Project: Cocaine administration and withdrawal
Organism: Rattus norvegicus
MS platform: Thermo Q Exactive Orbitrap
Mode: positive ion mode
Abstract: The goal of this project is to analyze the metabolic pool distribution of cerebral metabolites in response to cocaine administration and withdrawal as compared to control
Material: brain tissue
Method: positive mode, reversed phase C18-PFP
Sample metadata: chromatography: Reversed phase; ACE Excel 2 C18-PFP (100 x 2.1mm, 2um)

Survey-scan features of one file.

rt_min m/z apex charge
2.70 690.4 4.1e4 -
2.70 718.5 6.2e4 -
2.70 644.0 5.4e4 -
2.70 672.7 4.1e4 -
2.70 609.3 3.7e4 -
2.70 712.2 3.1e4 -
2.70 769.9 2.9e4 -
2.71 560.5 5.8e4 -
2.71 597.5 3.9e4 -
2.71 760.9 3.9e4 -
2.71 561.9 3.0e4 -
2.71 802.2 2.9e4 -
2.71 753.0 2.6e4 -
2.72 452.0 7.2e4 -
2.72 267.2 5.1e4 -
2.72 898.4 3.9e4 -
2.72 610.5 3.3e4 -
2.72 380.2 2.9e4 -
2.72 571.8 2.7e4 -
2.72 736.0 5.5e4 1
2.72 937.2 5.4e4 -
2.72 343.7 4.4e4 -
2.72 995.7 4.2e4 -
2.72 460.7 4.1e4 -
2.72 765.2 3.8e4 -
2.72 613.3 3.5e4 -
2.72 333.3 3.4e4 -
2.72 755.7 3.0e4 -
2.72 887.1 2.7e4 -
2.73 231.2 1.2e5 -
2.73 347.9 1.1e5 -
2.73 154.2 9.4e4 -
2.73 368.0 8.9e4 1
2.73 349.0 6.1e4 -
2.73 722.4 6.0e4 -
2.73 344.1 5.3e4 -
2.73 747.1 4.3e4 -
2.73 259.2 4.1e4 -
2.73 367.2 4.1e4 -
2.73 606.1 4.0e4 -
2.73 156.2 3.5e4 -
2.73 990.6 3.5e4 -
2.73 957.1 3.3e4 1
2.73 754.8 3.1e4 -
2.73 724.2 3.1e4 -
2.73 859.3 3.0e4 -
2.73 801.2 2.7e4 -
2.73 895.9 2.7e4 -
2.74 259.9 8.3e4 -
2.74 466.2 7.8e4 -
2.74 899.5 7.4e4 -
2.74 704.8 7.3e4 -
2.74 939.6 6.6e4 -
2.74 703.6 5.4e4 -
2.74 350.0 4.5e4 -
2.74 941.1 4.3e4 -
2.74 702.5 4.0e4 -
2.74 261.4 3.9e4 -
2.74 761.8 2.9e4 -
2.74 233.0 2.8e4 -
2.74 789.9 2.7e4 -
2.74 994.6 8.3e4 -
2.74 939.0 8.1e4 -
2.74 705.8 5.8e4 -
2.74 865.6 5.6e4 1
2.74 352.9 4.5e4 -
2.74 369.9 4.5e4 -
2.74 748.6 4.3e4 -
2.74 626.2 3.0e4 -
2.74 767.6 2.7e4 -
2.75 438.0 1.0e5 -
2.75 865.9 8.5e4 1
2.75 955.0 6.9e4 -
2.75 573.4 6.4e4 -
2.75 692.7 6.4e4 1
2.75 662.1 3.2e4 -
2.75 659.2 3.2e4 -
2.75 702.8 3.0e4 -
2.75 961.1 2.8e4 -
2.75 742.7 2.7e4 -
2.75 555.3 2.7e4 -
2.76 660.2 1.2e5 -
2.76 670.0 1.0e5 -
2.76 667.5 5.9e4 1
2.76 954.4 5.5e4 1
2.76 672.1 5.1e4 -
2.76 907.7 4.3e4 -
2.76 558.1 3.8e4 -
2.76 663.1 3.6e4 -
2.76 948.1 3.1e4 -
2.76 731.0 3.1e4 -
2.76 681.5 3.0e4 -
2.76 834.6 2.9e4 -
2.76 708.6 2.9e4 -
2.76 502.9 1.1e5 -
2.76 652.5 1.0e5 -
2.76 670.3 5.4e4 -
2.76 457.3 4.9e4 -
2.76 815.7 4.1e4 -
2.76 646.3 3.2e4 -
